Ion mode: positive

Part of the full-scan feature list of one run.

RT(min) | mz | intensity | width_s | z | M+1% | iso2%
0.76 | 186.0 | 2.0e6 | 8 | - | - | -
0.76 | 203.0 | 1.5e6 | 19 | - | - | -
0.80 | 196.0 | 7.9e5 | 19 | - | - | -
0.80 | 179.0 | 7.3e5 | 19 | - | - | -
0.86 | 205.0 | 1.3e6 | 19 | - | - | -
1.17 | 145.2 | 1.7e6 | 10 | - | - | -
1.31 | 186.0 | 1.7e6 | 19 | - | - | -
1.38 | 179.0 | 7.0e5 | 29 | - | - | -
1.45 | 205.0 | 1.5e6 | 25 | - | - | -
1.45 | 238.0 | 1.0e6 | 16 | - | - | -
1.45 | 154.0 | 4.7e5 | 16 | - | - | -
1.58 | 177.0 | 8.5e5 | 25 | - | - | -
1.89 | 160.0 | 8.8e5 | 35 | - | - | -
1.93 | 203.0 | 1.3e6 | 14 | - | - | -
1.96 | 145.2 | 1.8e6 | 16 | - | - | -
2.30 | 186.0 | 2.4e6 | 39 | - | - | -
2.30 | 145.2 | 1.8e6 | 31 | - | - | -
2.34 | 135.9 | 4.7e5 | 10 | - | - | -
2.37 | 205.0 | 1.3e6 | 37 | - | - | -
2.37 | 196.0 | 9.2e5 | 25 | - | - | -
2.41 | 203.0 | 1.5e6 | 23 | - | - | -
2.89 | 186.0 | 2.2e6 | 14 | - | - | -
2.89 | 145.2 | 1.8e6 | 23 | - | - | -
2.89 | 160.0 | 7.6e5 | 60 | - | - | -
2.96 | 196.0 | 6.7e5 | 14 | - | - | -
2.99 | 203.0 | 1.3e6 | 14 | - | - | -
2.99 | 154.0 | 5.1e5 | 14 | - | - | -
3.23 | 145.2 | 1.8e6 | 21 | - | - | -
3.47 | 154.0 | 5.5e5 | 16 | - | - | -
3.98 | 186.0 | 2.0e6 | 10 | - | - | -
3.98 | 160.0 | 7.8e5 | 29 | - | - | -
3.98 | 179.0 | 7.1e5 | 16 | - | - | -
4.02 | 177.0 | 8.6e5 | 16 | - | - | -
4.09 | 203.0 | 1.5e6 | 16 | - | - | -
4.09 | 196.0 | 9.8e5 | 14 | - | - | -
4.12 | 238.0 | 8.7e5 | 16 | - | - | -
4.19 | 145.2 | 1.8e6 | 142 | - | - | -
4.26 | 104.5 | 5.6e5 | 574 | - | - | -
4.91 | 238.0 | 8.6e5 | 23 | - | - | -
4.94 | 203.0 | 1.6e6 | 29 | - | - | -
4.94 | 236.0 | 6.8e5 | 14 | - | - | -
5.08 | 205.0 | 1.6e6 | 29 | - | - | -
5.15 | 186.0 | 2.0e6 | 23 | - | - | -
5.63 | 179.0 | 6.0e5 | 16 | - | - | -
5.73 | 160.0 | 8.6e5 | 23 | - | - | -
6.28 | 177.0 | 5.9e5 | 10 | - | - | -
6.35 | 1357.0 | 4.8e5 | 16 | - | - | -
6.35 | 128.0 | 4.4e5 | 25 | - | - | -
6.73 | 203.0 | 1.4e6 | 25 | - | - | -
6.73 | 196.0 | 8.3e5 | 25 | - | - | -
6.83 | 128.0 | 1.6e6 | 12 | - | - | -
6.87 | 179.0 | 6.3e5 | 12 | - | - | -
7.34 | 177.0 | 9.3e5 | 39 | - | - | -
7.38 | 160.0 | 7.8e5 | 16 | - | - | -
7.58 | 203.0 | 2.0e6 | 39 | - | - | -
7.58 | 196.0 | 7.3e5 | 23 | - | - | -
8.03 | 145.1 | 2.4e6 | 142 | - | - | -
8.17 | 145.1 | 1.7e6 | 41 | - | - | -
8.61 | 205.0 | 1.4e6 | 49 | - | - | -
8.68 | 177.0 | 1.2e6 | 49 | - | - | -
8.75 | 145.1 | 1.8e6 | 27 | - | - | -
8.79 | 236.0 | 6.0e5 | 29 | - | - | -
8.96 | 145.1 | 1.6e6 | 12 | - | - | -
9.06 | 128.0 | 5.0e5 | 27 | - | - | -
9.16 | 203.0 | 1.8e6 | 49 | - | - | -
9.23 | 160.0 | 9.6e5 | 8 | - | - | -
9.75 | 205.0 | 1.1e6 | 8 | - | - | -
9.81 | 179.0 | 6.6e5 | 8 | - | - | -
9.92 | 145.1 | 1.7e6 | 21 | - | - | -
10.12 | 145.1 | 1.8e6 | 78 | - | - | -
10.26 | 128.0 | 5.2e5 | 25 | - | - | -
11.39 | 145.1 | 1.8e6 | 37 | - | - | -
11.56 | 128.0 | 3.4e5 | 10 | - | - | -
11.80 | 145.1 | 1.8e6 | 74 | - | - | -
11.84 | 128.0 | 1.5e6 | 6 | - | - | -
12.08 | 164.0 | 6.5e5 | 14 | - | - | -
12.11 | 160.0 | 7.7e5 | 16 | - | - | -
12.76 | 145.1 | 1.9e6 | 31 | - | - | -
13.04 | 160.0 | 7.5e5 | 19 | - | - | -
13.07 | 177.0 | 1.0e6 | 8 | - | - | -
13.69 | 236.0 | 6.4e5 | 19 | - | - | -
13.76 | 203.0 | 2.6e6 | 29 | - | - | -
13.76 | 196.0 | 9.9e5 | 29 | - | - | -
13.86 | 179.0 | 5.4e5 | 29 | - | - | -
13.90 | 154.0 | 5.2e5 | 19 | - | - | -
13.93 | 177.0 | 1.2e6 | 37 | - | - | -
13.96 | 238.0 | 1.0e6 | 29 | - | - | -
14.51 | 177.0 | 1.3e6 | 12 | - | - | -
14.55 | 203.0 | 2.8e6 | 12 | - | - | -
14.75 | 145.1 | 1.8e6 | 115 | - | - | -
15.06 | 128.0 | 1.6e6 | 25 | - | - | -
15.75 | 164.0 | 5.5e5 | 16 | - | - | -
15.78 | 203.0 | 2.3e6 | 16 | - | - | -
15.78 | 145.1 | 1.7e6 | 19 | - | - | -
15.78 | 196.0 | 7.1e5 | 16 | - | - | -
15.82 | 236.0 | 8.3e5 | 8 | - | - | -
15.88 | 177.0 | 1.1e6 | 19 | - | - | -
15.92 | 160.0 | 7.1e5 | 12 | - | - | -
16.12 | 128.0 | 1.6e6 | 8 | - | - | -
16.16 | 145.1 | 1.7e6 | 60 | - | - | -
16.16 | 104.5 | 5.6e5 | 840 | - | - | -
16.37 | 177.0 | 1.3e6 | 10 | - | - | -
16.81 | 145.1 | 1.8e6 | 64 | - | - | -
17.19 | 128.0 | 1.6e6 | 14 | - | - | -
17.29 | 145.1 | 1.7e6 | 14 | - | - | -
17.77 | 145.1 | 1.8e6 | 48 | - | - | -
18.25 | 1363.4 | 5.0e5 | 10 | - | - | -
18.32 | 160.0 | 7.7e5 | 19 | - | - | -
18.46 | 145.1 | 1.8e6 | 35 | - | - | -
18.94 | 203.0 | 2.2e6 | 10 | - | - | -
18.94 | 236.0 | 7.7e5 | 10 | - | - | -
18.98 | 128.0 | 1.6e6 | 8 | - | - | -
19.01 | 205.0 | 1.1e6 | 10 | - | - | -
19.01 | 177.0 | 9.1e5 | 10 | - | - | -
19.39 | 145.1 | 1.7e6 | 56 | - | - | -
19.77 | 177.0 | 9.8e5 | 21 | - | - | -
19.77 | 160.0 | 8.7e5 | 10 | - | - | -
21.17 | 128.0 | 4.9e5 | 23 | - | - | -
21.31 | 145.1 | 1.8e6 | 124 | - | - | -
21.86 | 1371.7 | 4.8e5 | 10 | - | - | -
22.24 | 145.1 | 1.8e6 | 56 | - | - | -
22.37 | 128.0 | 5.8e5 | 47 | - | - | -
22.72 | 196.0 | 4.8e5 | 21 | - | - | -
22.82 | 205.0 | 8.4e5 | 31 | - | - | -
22.89 | 203.0 | 1.8e6 | 31 | - | - | -
22.89 | 177.0 | 1.0e6 | 25 | - | - | -
22.89 | 160.0 | 7.0e5 | 19 | - | - | -
23.02 | 186.0 | 1.6e6 | 19 | - | - | -
23.13 | 145.1 | 1.8e6 | 25 | - | - | -
23.44 | 203.0 | 1.2e6 | 21 | - | - | -
23.47 | 293.2 | 7.5e5 | 19 | - | - | -
23.54 | 128.0 | 5.3e5 | 25 | - | - | -
23.88 | 145.1 | 1.8e6 | 51 | - | - | -
23.92 | 128.0 | 1.5e6 | 10 | - | - | -
23.99 | 203.0 | 1.3e6 | 10 | - | - | -
24.05 | 145.1 | 1.8e6 | 12 | - | - | -
24.67 | 177.0 | 8.2e5 | 19 | - | - | -
24.71 | 203.0 | 1.3e6 | 19 | - | - | -
24.88 | 145.1 | 1.8e6 | 70 | - | - | -
25.08 | 145.1 | 1.8e6 | 29 | - | - | -
25.08 | 128.0 | 1.7e6 | 14 | - | - | -
25.60 | 205.1 | 1.2e6 | 21 | - | - | -
25.70 | 145.1 | 1.7e6 | 10 | - | - | -
25.80 | 302.1 | 1.4e7 | 6 | - | - | -
25.80 | 128.0 | 7.6e5 | 23 | - | - | -
25.98 | 145.1 | 1.7e6 | 21 | - | - | -
26.22 | 145.1 | 1.7e6 | 12 | - | - | -
26.39 | 145.1 | 1.8e6 | 16 | - | - | -
26.90 | 128.0 | 1.8e6 | 23 | - | - | -
26.94 | 104.5 | 5.6e5 | 241 | - | - | -
27.01 | 145.2 | 1.7e6 | 23 | - | - | -
27.18 | 1316.4 | 4.9e5 | 16 | - | - | -
27.18 | 1418.0 | 4.8e5 | 16 | - | - | -
27.18 | 1376.0 | 4.7e5 | 16 | - | - | -
27.21 | 1494.1 | 5.4e5 | 23 | - | - | -
27.31 | 1394.4 | 5.6e5 | 23 | - | - | -
27.31 | 1476.0 | 4.8e5 | 19 | - | - | -
27.31 | 1332.3 | 3.8e5 | 19 | - | - | -
27.35 | 1404.6 | 5.0e5 | 14 | - | - | -
27.45 | 145.2 | 1.7e6 | 27 | - | - | -
27.49 | 1281.1 | 5.1e5 | 19 | - | - | -
27.49 | 1257.7 | 4.5e5 | 19 | - | - | -
27.49 | 1321.9 | 4.4e5 | 19 | - | - | -
27.69 | 145.2 | 1.7e6 | 23 | - | - | -
27.79 | 128.0 | 1.6e6 | 25 | - | - | -
28.00 | 145.2 | 1.8e6 | 25 | - | - | -
28.25 | 145.2 | 1.8e6 | 15 | - | - | -
28.35 | 145.2 | 1.7e6 | 16 | - | - | -
28.59 | 128.0 | 1.8e6 | 14 | - | - | -
28.83 | 145.2 | 1.8e6 | 14 | - | - | -
29.48 | 145.2 | 1.8e6 | 43 | - | - | -
29.52 | 128.0 | 1.7e6 | 21 | - | - | -
29.72 | 145.2 | 1.8e6 | 8 | - | - | -
